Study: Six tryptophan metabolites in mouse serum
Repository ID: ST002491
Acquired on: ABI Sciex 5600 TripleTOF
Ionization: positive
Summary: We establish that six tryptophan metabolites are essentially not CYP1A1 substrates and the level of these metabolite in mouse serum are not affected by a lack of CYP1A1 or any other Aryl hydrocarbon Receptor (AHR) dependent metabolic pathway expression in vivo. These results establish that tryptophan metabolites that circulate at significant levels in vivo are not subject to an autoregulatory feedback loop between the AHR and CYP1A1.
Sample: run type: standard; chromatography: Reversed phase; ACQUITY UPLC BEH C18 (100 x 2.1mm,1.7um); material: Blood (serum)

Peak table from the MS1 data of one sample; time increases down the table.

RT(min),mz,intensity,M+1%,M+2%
7.45,262.8567,7.7e1,-,-
7.45,219.8977,6.9e1,-,-
7.49,199.0937,7.7e2,-,-
7.49,229.1411,2.4e2,-,-
7.49,275.8886,2.0e2,-,-
7.49,758.5730,2.0e2,-,-
7.49,172.9562,1.7e2,-,-
7.49,358.1994,1.7e2,-,-
7.49,475.2854,1.6e2,-,-
7.49,247.8940,1.4e2,-,-
7.49,123.9628,1.3e2,-,-
7.49,401.2174,1.2e2,-,-
7.49,153.1264,7.9e1,-,-
7.53,55.0069,2.6e2,-,-
7.56,395.2626,2.1e2,-,-
7.56,445.2768,1.3e2,-,-
7.56,308.2058,1.0e2,-,-
7.56,272.1530,7.2e1,-,-
7.60,163.1326,4.0e2,-,-
7.60,327.1409,8.1e1,-,-
7.64,201.0728,1.0e2,-,-
7.64,365.1327,8.4e1,-,-
7.64,352.2350,8.0e1,-,-
7.68,393.2114,2.3e2,-,-
7.68,414.2684,1.9e2,-,-
7.68,281.1355,1.7e2,-,-
7.68,307.1520,1.6e2,-,-
7.68,249.1840,1.5e2,-,-
7.68,258.8851,1.4e2,-,-
7.68,345.1883,1.4e2,-,-
7.68,547.3431,1.2e2,-,-
7.68,207.1004,1.1e2,-,-
7.68,174.9565,9.7e1,-,-
7.68,191.9357,9.2e1,-,-
7.72,211.1338,2.3e2,-,-
7.72,453.3008,2.0e2,-,-
7.72,294.8648,2.0e2,-,-
7.72,155.0693,1.9e2,-,-
7.72,129.0527,1.7e2,-,-
7.72,183.9268,1.5e2,-,-
7.72,69.0102,1.4e2,-,-
7.72,139.0744,1.2e2,-,-
7.72,67.9988,1.0e2,-,-
7.72,136.1120,9.3e1,-,-
7.72,276.1195,8.8e1,-,-
7.72,337.1624,8.8e1,-,-
7.72,155.1076,6.6e1,-,-
7.76,313.1613,4.0e2,-,-
7.76,269.1361,2.1e2,-,-
7.76,62.0237,1.6e2,-,-
7.76,183.1009,1.4e2,-,-
7.76,253.9089,1.4e2,-,-
7.76,115.9390,1.1e2,-,-
7.76,70.9890,1.1e2,-,-
7.76,134.0806,1.0e2,-,-
7.76,155.1043,9.6e1,-,-
7.76,120.9690,6.9e1,-,-
7.80,218.2111,9.6e2,-,-
7.80,339.1440,6.8e1,-,-
7.84,55.0076,2.9e2,-,-
7.84,279.1610,1.0e2,-,-
7.84,187.9221,5.6e1,-,-
7.88,179.1055,1.5e2,-,-
7.88,483.3515,9.0e1,-,-
7.92,163.0755,1.9e2,-,-
7.92,223.1307,1.3e2,-,-
7.92,103.9556,8.7e1,-,-
7.92,299.1129,8.6e1,-,-
7.92,223.0948,8.5e1,-,-
7.92,73.5322,5.6e1,-,-
7.96,299.1480,4.4e2,-,-
7.96,409.2786,3.0e2,-,-
7.96,172.9768,2.7e2,-,-
7.96,355.1093,2.5e2,-,-
7.96,371.2038,2.4e2,-,-
7.96,154.9674,2.2e2,-,-
7.96,205.0841,2.2e2,-,-
7.96,235.1311,2.1e2,-,-
7.96,239.1253,2.1e2,-,-
7.96,300.1501,2.0e2,-,-
7.96,261.1311,1.8e2,-,-
7.96,475.2884,1.7e2,-,-
7.96,111.0090,1.6e2,-,-
7.96,258.1392,1.5e2,-,-
7.96,101.0595,1.5e2,-,-
7.96,91.0138,1.3e2,-,-
7.96,429.2454,1.3e2,-,-
7.96,387.2021,1.2e2,-,-
7.96,279.0913,1.1e2,-,-
7.96,256.0791,1.0e2,-,-
7.96,54.4969,9.9e1,-,-
7.96,139.9869,9.8e1,-,-
7.96,153.0911,6.3e1,-,-
8.00,329.1571,3.8e2,-,-
8.00,396.2650,9.1e1,-,-
8.00,426.3072,7.1e1,-,-
8.00,368.2706,6.4e1,-,-
8.04,161.0954,2.8e2,-,-
8.04,293.8543,2.3e2,-,-
8.04,267.1194,1.6e2,-,-
8.04,313.1420,1.5e2,-,-
8.04,425.3110,1.3e2,-,-
8.04,337.2247,9.2e1,-,-
8.04,323.1467,9.1e1,-,-
8.04,275.1626,8.6e1,-,-
8.04,184.9617,7.9e1,-,-
8.04,181.0832,7.0e1,-,-
8.08,489.3050,2.3e2,-,-
8.08,358.2012,2.1e2,-,-
8.08,369.1895,1.2e2,-,-
8.08,214.9154,1.2e2,-,-
8.08,445.2439,1.2e2,-,-
8.08,187.9246,1.1e2,-,-
8.12,236.1672,9.7e2,26,-
8.12,432.2713,1.4e2,-,-
8.12,197.1164,1.0e2,-,-
8.12,178.1223,1.0e2,-,-
8.12,316.1785,8.1e1,-,-
8.12,140.9619,8.0e1,-,-
8.12,519.1360,7.7e1,-,-
8.12,291.1557,6.6e1,-,-
8.12,174.9560,5.1e1,-,-
8.16,188.0702,9.6e2,-,-
8.16,171.0626,2.4e2,-,-
8.16,349.1916,2.1e2,-,-
8.16,128.9692,1.9e2,-,-
8.16,55.0115,1.6e2,-,-
8.16,385.3190,1.6e2,-,-
8.16,397.1861,1.4e2,-,-
8.16,251.1275,1.3e2,-,-
8.16,169.1216,1.2e2,-,-
8.16,125.9623,1.1e2,-,-
8.16,325.1619,1.1e2,-,-
8.16,265.1035,9.3e1,-,-
8.16,101.9638,9.0e1,-,-
8.16,245.0791,8.2e1,-,-
8.16,185.9245,7.8e1,-,-
8.16,113.0590,7.8e1,-,-
8.20,233.0784,6.9e2,-,-
8.20,229.1426,1.8e2,-,-
8.24,155.0676,8.3e1,-,-
8.28,311.1477,1.4e2,-,-
8.28,237.8639,9.7e1,-,-
8.28,112.0070,9.3e1,-,-
8.28,123.0976,6.7e1,-,-
8.32,327.1761,4.4e2,-,-
8.32,190.9329,3.4e2,-,-
8.32,140.9915,2.6e2,-,-
8.32,230.8894,2.2e2,-,-
8.32,305.1548,2.1e2,-,-
8.32,221.1158,2.0e2,-,-
8.32,547.3422,1.5e2,-,-
8.32,123.0801,1.4e2,-,-
8.32,288.9184,1.1e2,-,-
8.32,167.1055,1.0e2,-,-
8.32,144.9840,9.5e1,-,-
8.32,267.1208,9.3e1,-,-
8.32,191.1048,7.3e1,-,-
8.32,179.1031,7.0e1,-,-
8.32,94.9649,7.0e1,-,-
8.36,68.9934,4.2e2,-,-
8.36,359.2047,4.1e2,-,-
8.36,303.8833,4.0e2,-,-
8.36,387.1972,2.0e2,-,-
8.36,234.0972,1.7e2,-,-
8.36,437.2381,1.4e2,-,-
8.36,237.1475,1.4e2,-,-
8.36,396.2609,1.4e2,-,-
8.36,67.9989,1.3e2,-,-
8.36,293.1347,1.2e2,-,-
8.36,115.9397,7.8e1,-,-
8.40,373.1832,2.3e2,-,-
8.40,308.2058,6.8e1,-,-
8.44,255.1200,1.5e2,-,-
8.44,195.1382,1.3e2,-,-
8.44,453.3031,7.4e1,-,-
8.44,383.2037,4.7e1,-,-
8.48,205.0826,1.3e2,-,-
8.48,167.9165,1.1e2,-,-
8.48,337.1622,1.1e2,-,-
8.48,277.1401,9.5e1,-,-
8.48,294.8609,9.2e1,-,-
8.48,200.0964,8.4e1,-,-
8.48,275.1603,8.2e1,-,-
8.52,217.1056,4.1e2,-,-
8.52,781.5526,3.2e2,-,-
8.52,219.1008,3.0e2,-,-
8.52,344.1834,2.9e2,-,-
8.52,295.1517,2.8e2,-,-
8.52,287.1455,2.4e2,-,-
8.52,148.9319,1.9e2,-,-
8.52,307.1889,1.7e2,-,-
8.52,172.9555,1.7e2,-,-
8.52,219.8989,1.6e2,-,-
8.52,309.1297,1.5e2,-,-
8.52,225.1090,1.5e2,-,-
8.52,59.0493,1.4e2,-,-
8.52,174.9547,1.3e2,-,-
8.52,316.1827,1.3e2,-,-
8.52,139.1094,1.3e2,-,-
